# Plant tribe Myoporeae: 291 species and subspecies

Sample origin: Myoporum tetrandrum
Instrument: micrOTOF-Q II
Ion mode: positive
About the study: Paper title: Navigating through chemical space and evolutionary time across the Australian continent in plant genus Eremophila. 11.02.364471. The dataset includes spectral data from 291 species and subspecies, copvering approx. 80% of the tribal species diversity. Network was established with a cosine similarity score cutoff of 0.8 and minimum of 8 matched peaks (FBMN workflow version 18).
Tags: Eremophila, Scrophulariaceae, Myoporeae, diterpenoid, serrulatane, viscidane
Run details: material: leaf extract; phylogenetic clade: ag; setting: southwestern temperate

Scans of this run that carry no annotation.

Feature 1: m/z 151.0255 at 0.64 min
large [>10%]: [66.0182 68.9812 69.9822 70.9783 82.0138 86.9930 96.9873 110.0091 128.0198]
small [<10%]: [67.0232 68.0173 83.0140 84.0121 87.9925 111.0117 112.0051 129.0182 130.0164]

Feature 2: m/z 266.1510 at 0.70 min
large [>10%]: [85.0272 87.0440 104.1074 108.9627 122.0734 138.9750 139.9761 154.9678 172.9849 182.9646 183.9653 184.9616 200.9746 201.9775 202.9768 210.9669 218.9842 220.9860]

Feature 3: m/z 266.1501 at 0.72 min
large [>10%]: [87.0431 104.1061 138.9725 154.9676 172.9760 182.9633 183.9617 184.9596 200.9732 201.9755 202.9709 218.9783 220.9861]
small [<10%]: [85.0297 105.1108 109.9650 126.9705 144.9875]

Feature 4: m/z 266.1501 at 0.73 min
large [>10%]: [85.0271 87.0442 104.1069 182.9620 183.9644 184.9597 200.9733 218.9834]
small [<10%]: [60.0793 69.0309 73.0292 82.9807 97.0271 99.0447 126.9757 138.9725 201.9756 202.9739]

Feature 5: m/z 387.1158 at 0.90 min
large [>10%]: [121.0298 131.0528 163.0371 189.0487 203.0523 207.0618 215.0180 225.0759 253.0751 269.0946 284.1130 385.1587]

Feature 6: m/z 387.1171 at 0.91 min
large [>10%]: [86.1059 115.0356 132.1013 163.0340 185.0419 186.0392 189.0498 197.0824 203.0588 207.0644 369.1213]

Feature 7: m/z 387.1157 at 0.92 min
large [>10%]: [86.0983 129.0164 163.0468 188.0708 190.0807 191.0765 203.0475 207.0643 279.1415]

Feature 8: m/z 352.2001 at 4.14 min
large [>10%]: [83.0507 86.0601 87.0447 104.0706 126.0899 144.1015]
small [<10%]: [69.0307 137.0883 144.1695 145.1047 147.0804 165.0884 175.0849 176.0776 193.0758 210.1332]

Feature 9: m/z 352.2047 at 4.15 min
large [>10%]: [83.0480 86.0592 87.0442 104.0703 144.1030]
small [<10%]: [81.0683 93.0725 103.0546 121.1032 126.0913 143.1207 145.1008 147.0803 165.0903 175.0755 181.0018 352.2082]

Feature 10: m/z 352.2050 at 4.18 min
large [>10%]: [83.0490 86.0601 104.0711 126.0900 144.1018 145.1062 175.0728]
small [<10%]: [81.0673 87.0429 93.0695 105.0730 137.0938 147.0855 165.0905 254.1385 352.2080]

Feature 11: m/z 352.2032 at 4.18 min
large [>10%]: [86.0612 87.0444 104.0704 126.0907 144.1026 145.1062 352.2080]
small [<10%]: [83.0499 93.0695 109.0987 119.0847 147.0869 165.0907 175.0717 193.0812 254.1365 254.1832 255.1435]

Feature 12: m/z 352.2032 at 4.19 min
large [>10%]: [83.0490 86.0603 87.0429 104.0710 126.0909 144.1022 175.0756 254.1409]
small [<10%]: [88.0442 93.0678 119.0902 121.1027 137.0961 145.1027 145.1256 147.0857 165.0911 193.0877]

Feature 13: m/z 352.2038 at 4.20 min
large [>10%]: [86.0588 87.0440 104.0695 144.1021 175.0764]
small [<10%]: [73.0283 83.0482 93.0741 126.0934 137.0979 145.1087 146.0841 147.0768 165.0977 167.1072 193.0889 254.1388 352.2007]

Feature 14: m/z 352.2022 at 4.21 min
large [>10%]: [83.0486 86.0591 87.0428 104.0707 144.1008 254.1383]
small [<10%]: [83.0758 109.0978 119.0843 126.0933 137.0948 145.1044 147.0791 151.0764 165.0913 175.0746 255.1390 352.2042]

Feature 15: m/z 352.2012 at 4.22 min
large [>10%]: [83.0483 86.0588 87.0442 104.0702 144.1026 254.1419]
small [<10%]: [93.0710 105.0769 119.0880 121.1069 126.0911 137.1003 145.1035 147.0780 156.1287 165.0907 175.0803 177.1216]

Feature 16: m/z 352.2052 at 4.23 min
large [>10%]: [83.0504 86.0590 87.0464 104.0700 144.1012 145.1058 254.1414]
small [<10%]: [79.0552 93.0710 105.0665 119.0872 126.0931 147.0791 151.0812 165.0896 175.0745 193.0840 239.7835]

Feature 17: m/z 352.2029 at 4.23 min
large [>10%]: [83.0478 86.0602 87.0433 104.0704 126.0921 144.1017 254.1413]
small [<10%]: [69.0332 93.0715 121.1027 137.0966 145.1071 146.1076 147.0821 165.0925 175.0764 193.0944 255.1422]

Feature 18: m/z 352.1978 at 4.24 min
large [>10%]: [83.0480 86.0593 104.0706 126.0925 144.1029 254.1385]
small [<10%]: [58.0633 69.0318 87.0459 93.0740 119.0852 121.1020 145.1030 147.0793 151.0777 165.0919 175.0736 193.0836]

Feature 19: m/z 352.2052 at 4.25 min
large [>10%]: [83.0480 87.0448 104.0705 126.0912 144.1021 254.1427]
small [<10%]: [81.0388 81.0779 86.0598 93.0780 143.1162 145.1096 156.0983 165.0944 175.0760 193.0832 255.1439 352.2010]

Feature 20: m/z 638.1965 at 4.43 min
large [>10%]: [85.0298 129.0560 163.0400 168.0656 169.0645 325.0990 492.1508]
small [<10%]: [71.0469 86.0344 122.0618 131.0489 164.0435 301.9441 314.1176 326.0987 493.1501 493.2432]

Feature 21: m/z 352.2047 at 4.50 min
large [>10%]: [126.0907 144.1019 193.0854]
small [<10%]: [86.0594 87.0430 95.0496 98.0941 104.0697 131.1002 145.1044 146.0810 175.0744 211.0996 254.1413]

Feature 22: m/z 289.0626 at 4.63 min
large [>10%]: [107.0520 135.0422 145.0304 153.0198 154.0167 163.0388 164.0480 289.0654]
small [<10%]: [111.0053 117.0359 136.0487 179.0305]

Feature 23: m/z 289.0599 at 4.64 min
large [>10%]: [153.0180 154.0276 163.0394]
small [<10%]: [111.0054 111.0421 123.0451 124.0441 135.0432 145.0279 164.0425 179.0326 271.0612]

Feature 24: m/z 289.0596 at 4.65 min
large [>10%]: [145.0284 153.0180 154.0272 163.0382 164.0396]
small [<10%]: [67.0170 89.0381 123.0447 135.0438 161.1258]

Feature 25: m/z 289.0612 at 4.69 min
large [>10%]: [153.0182 154.0243 163.0389]
small [<10%]: [79.0550 109.0248 111.0126 117.0334 123.0475 126.0563 135.0450 137.0597 139.0413 145.0284 152.9546 164.0410 165.0555 179.0473 228.1089]

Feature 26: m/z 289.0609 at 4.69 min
large [>10%]: [145.0280 153.0183 163.0392]
small [<10%]: [111.0060 117.0337 123.0432 135.0442 139.0383 154.0249 164.0412 165.0436 177.0542 179.0352 187.0387 271.0602]

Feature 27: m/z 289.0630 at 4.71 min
large [>10%]: [153.0187 163.0394]
small [<10%]: [68.9968 111.0097 111.0438 117.0298 123.0442 135.0432 145.0271 151.0361 154.0227 164.0429 179.0376 205.0503]

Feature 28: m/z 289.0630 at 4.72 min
large [>10%]: [145.0309 153.0183 163.0392]
small [<10%]: [107.0489 111.0079 117.0329 123.0442 135.0437 136.0615 139.0382 154.0213 164.0461 179.0322 180.0364 289.0659]

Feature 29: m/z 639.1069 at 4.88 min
large [>10%]: [287.0570 463.0882 464.0941]
small [<10%]: [85.0244 163.0426 288.0607 325.0818 465.2153]

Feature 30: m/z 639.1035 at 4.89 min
large [>10%]: [287.0518 288.0574 463.0869 464.0959]
small [<10%]: [163.0391 325.0918 628.1467]

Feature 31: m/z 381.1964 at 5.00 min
large [>10%]: [133.0648 156.0661 173.0921]
small [<10%]: [81.0703 119.0837 127.0847 128.0747 165.0925 173.1740 174.0964 193.0825 194.0787 211.0951]

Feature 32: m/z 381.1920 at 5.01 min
large [>10%]: [133.0625 156.0672 173.0920 174.0964]
small [<10%]: [70.0721 84.0831 87.0544 121.1006 127.0948 211.0946 211.1290 320.0569]

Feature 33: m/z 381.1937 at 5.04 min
large [>10%]: [156.0650 173.0907 174.0971]
small [<10%]: [87.0532 127.0838 128.0755 133.0577 147.0784]

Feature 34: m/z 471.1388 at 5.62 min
large [>10%]: [71.0496 85.0290 129.0562 163.0389 164.0436 325.0886]
small [<10%]: [103.0431 147.0572 165.0635 185.1043 291.0882]

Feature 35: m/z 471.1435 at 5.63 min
large [>10%]: [71.0485 85.0288 129.0554 147.0639 163.0383 325.0854]
small [<10%]: [86.0327 164.0413 165.0475 181.0535 291.0930 326.1109]

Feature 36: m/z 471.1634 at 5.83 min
large [>10%]: [71.0486 85.0282 129.0549 163.0390 164.0432 325.0917]
small [<10%]: [72.0517 86.0342 97.0277 99.0411 103.0356 111.0457 147.0648 181.0565 217.0477 309.0866 326.0907]

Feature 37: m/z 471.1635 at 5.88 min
large [>10%]: [71.0482 85.0286 129.0541 163.0396 164.0453 325.0914]
small [<10%]: [73.0274 111.0424 130.0609 147.0655 181.0494 326.0892]

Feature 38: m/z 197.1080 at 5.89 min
large [>10%]: [67.0540 79.0546 81.0702 91.0542 93.0703 95.0504 105.0693 107.0856 119.0542 119.0880 133.1014 134.1053 135.1172 161.0961 179.1037]
small [<10%]: [123.0430 123.1159 151.1095]

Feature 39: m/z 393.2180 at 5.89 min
large [>10%]: [179.1034 197.1176 198.1178]
small [<10%]: [135.1146 161.0918 195.1398 197.1927]

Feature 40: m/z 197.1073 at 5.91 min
large [>10%]: [67.0537 77.0382 79.0559 81.0694 91.0540 93.0704 95.0504 95.0861 105.0696 107.0859 108.0880 109.1001 119.0862 133.1015 134.1085 135.1151 161.0976 179.1038]

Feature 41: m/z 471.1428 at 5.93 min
large [>10%]: [71.0487 85.0287 129.0558 163.0392 164.0403 325.0925]
small [<10%]: [72.0512 147.0634 181.0461 309.1061]

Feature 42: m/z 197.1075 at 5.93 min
large [>10%]: [67.0553 79.0535 81.0683 91.0551 93.0687 95.0525 105.0685 106.0733 107.0864 109.0983 119.0840 133.1016 134.1065 135.1192 161.0950 179.1062]
small [<10%]: [121.0645 131.0852]

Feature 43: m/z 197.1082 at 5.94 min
large [>10%]: [67.0526 79.0532 81.0708 91.0539 93.0723 95.0485 105.0705 107.0846 109.1019 119.0840 133.1011 134.1037 135.1179 161.0974 179.1069]
small [<10%]: [77.0372 109.0683 121.0670]

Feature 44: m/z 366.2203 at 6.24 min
large [>10%]: [112.1108 158.1171 159.1222]
small [<10%]: [72.0810 95.0461]

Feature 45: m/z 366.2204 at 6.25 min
large [>10%]: [112.1126 158.1181 159.1192]
small [<10%]: [118.0869 119.0814 123.1108 147.0769 193.0862 211.0930]

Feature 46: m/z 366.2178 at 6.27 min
large [>10%]: [112.1137 158.1193 159.1193]
small [<10%]: [72.0846 93.0687 113.1132 118.0846 119.0989 123.1187 141.1222 165.0870 193.0871]

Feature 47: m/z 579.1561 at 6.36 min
large [>10%]: [271.0598 272.0590 433.1147]
small [<10%]: [85.0338 129.0622 434.1201]

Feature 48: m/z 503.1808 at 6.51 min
large [>10%]: [85.0293 137.0606 161.0578 163.0740 175.0766 199.0773 279.1013 291.1011 295.1453 311.1251 323.1284 324.1263]
small [<10%]: [127.0460 138.0665 187.0748 231.0762 280.1201 292.1053]

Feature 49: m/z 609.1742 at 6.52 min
large [>10%]: [71.0504 85.0287 129.0514 301.0715 302.0768 303.0857 304.0957 463.1324 464.1209]
small [<10%]: [147.0378 163.0449 291.2215 431.1530 447.1443 448.1829 464.1775]

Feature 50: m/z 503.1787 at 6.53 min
large [>10%]: [85.0284 137.0592 161.0567 163.0773 175.0749 279.1098 291.0984 311.1271 323.1261]
small [<10%]: [91.0335 127.0353 138.0577 176.0892 187.0720 199.0762 251.1111 292.1163 312.1360]

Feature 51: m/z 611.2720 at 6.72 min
large [>10%]: [71.0489 85.0282 129.0549 303.0868 304.0887]
small [<10%]: [147.0651 195.0305 281.0662 301.0713 345.0963 369.1038 413.1248 431.1313 449.1443 465.1416]

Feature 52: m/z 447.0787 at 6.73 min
large [>10%]: [195.0258 263.0504 271.0627 272.0627 303.0893]
small [<10%]: [111.0398 165.0154 219.0311 245.0390 273.0769 315.0691 395.1037 413.1117]

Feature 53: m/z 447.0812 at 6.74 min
large [>10%]: [263.0564 271.0625 272.0643]
small [<10%]: [85.0267 121.1060 165.0880 177.0463 195.0271 219.0477 273.0679 281.0719 303.0890 315.1140 327.0655]

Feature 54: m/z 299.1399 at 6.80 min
large [>10%]: [83.0488 149.0961 150.0974]
small [<10%]: [91.0530 93.0688 99.0425 117.0723 119.0828 121.1040 129.0750 147.0806 157.0945 161.0598 163.1149 175.0742 188.1162 199.1127 201.1348]

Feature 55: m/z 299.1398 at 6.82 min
large [>10%]: [83.0485 149.0962 150.0995]
small [<10%]: [93.0853 105.0675 119.0733 151.0782 163.1068 164.1066 171.1367 188.1490 217.1211 245.1115]

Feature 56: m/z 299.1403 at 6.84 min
large [>10%]: [83.0492 149.0954 150.0984]
small [<10%]: [91.0569 93.0702 105.0705 119.0833 135.0785 163.1115 171.1115 173.0954 188.1263 263.1268]

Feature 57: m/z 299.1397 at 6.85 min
large [>10%]: [83.0494 149.0965 150.1004]
small [<10%]: [69.0317 84.0525 91.0549 133.0646 145.1049 153.0900 163.1155]

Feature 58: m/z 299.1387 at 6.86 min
large [>10%]: [83.0483 149.0961 150.1000]
small [<10%]: [84.0500 105.0727]

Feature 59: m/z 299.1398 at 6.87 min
large [>10%]: [83.0492 149.0962 150.0982]
small [<10%]: [91.0543 105.0692 123.0816 133.0648 151.0757 163.1101 179.0707 188.1180]

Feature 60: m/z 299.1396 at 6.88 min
large [>10%]: [83.0493 149.0962 150.1008]
small [<10%]: [81.0694 91.0558 105.0709 121.0638 123.0797 133.0655 163.1095]

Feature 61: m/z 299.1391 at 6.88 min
large [>10%]: [83.0487 149.0956 150.0996]
small [<10%]: [69.0344 93.0701 109.0638 123.0781 147.0843 151.1200 163.1112 173.0933]

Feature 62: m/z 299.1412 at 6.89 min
large [>10%]: [83.0474 149.0953 150.1006]
small [<10%]: [79.0530 84.0534 91.0531 95.0480 105.0696 121.0691 133.0651 151.0956 161.0560 163.1116 173.0928 179.0676]

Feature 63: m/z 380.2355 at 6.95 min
large [>10%]: [86.0933 126.1267 172.1336]
small [<10%]: [85.0336 109.1316 119.0861 134.1236 173.1325]

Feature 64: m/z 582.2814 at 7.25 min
large [>10%]: [128.0702 233.1542 332.1328 350.1439 351.1578 582.2885]
small [<10%]: [177.0897 187.1593 215.1414 234.1575 314.1260 333.1431 426.1057]

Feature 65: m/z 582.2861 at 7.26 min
large [>10%]: [215.1417 332.1324 350.1469 351.1494]
small [<10%]: [127.1127 128.0686 165.0961 177.0859 188.1035 233.1529 333.1377]

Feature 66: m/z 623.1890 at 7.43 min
large [>10%]: [71.0491 129.0594 315.0872 316.0925 317.1035 477.1389 478.1469 623.1846]
small [<10%]: [85.0304 137.0557 147.0708 163.0316 318.1277 322.6975 359.1156 383.1007 445.1477 479.1503]

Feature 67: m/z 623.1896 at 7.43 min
large [>10%]: [129.0542 315.0869 316.0915 317.1038 477.1397 478.1409]
small [<10%]: [71.0491 85.0308 163.0715 195.0272 318.1086 319.1383 325.0822 427.1536 479.1608 479.2347 623.1978]

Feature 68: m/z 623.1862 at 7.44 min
large [>10%]: [85.0278 315.0872 316.0938 317.1050 477.1366 478.1431]
small [<10%]: [71.0500 129.0563 147.0667 318.1286 427.1365 479.1447 479.2311 519.0848 623.1855]

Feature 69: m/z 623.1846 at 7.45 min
large [>10%]: [85.0270 315.0860 316.0904 317.1006 477.1378 478.1490]
small [<10%]: [71.0494 86.0513 129.0567 147.0651 281.0649 305.1421 445.1555 463.1993 477.3127 623.1830]

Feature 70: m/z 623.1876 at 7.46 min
large [>10%]: [315.0854 316.0939 317.1006 477.1354 478.1479]
small [<10%]: [71.0477 85.0276 129.0539 147.0677 163.0436 215.0566 263.0581 426.3152 427.1435 463.1497 476.3180 479.1338]

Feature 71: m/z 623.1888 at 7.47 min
large [>10%]: [85.0270 315.0879 316.0927 317.1034 477.1355 478.1386]
small [<10%]: [71.0506 129.0579 147.0621 163.0370 217.1058 359.1223 362.4268 479.1548 479.2051]

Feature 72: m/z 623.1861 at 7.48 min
large [>10%]: [85.0260 315.0863 316.0884 317.1089 477.1376 478.1414]
small [<10%]: [71.0494 129.0547 151.1206 479.1390 480.1425 544.5177 623.1943]

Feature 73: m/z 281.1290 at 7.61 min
large [>10%]: [83.0491 95.0460 105.0682]
small [<10%]: [67.0589 93.0750 95.0847 96.0504 107.0827 111.0587 123.0423 161.0590 173.0584 197.0790 236.2112]

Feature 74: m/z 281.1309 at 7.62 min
large [>10%]: [83.0494 84.0504 111.0460]
small [<10%]: [95.0486 95.0715 95.1111 97.0257 123.0776 133.0650 135.0793 139.0372 161.0608 163.0723 199.1080]
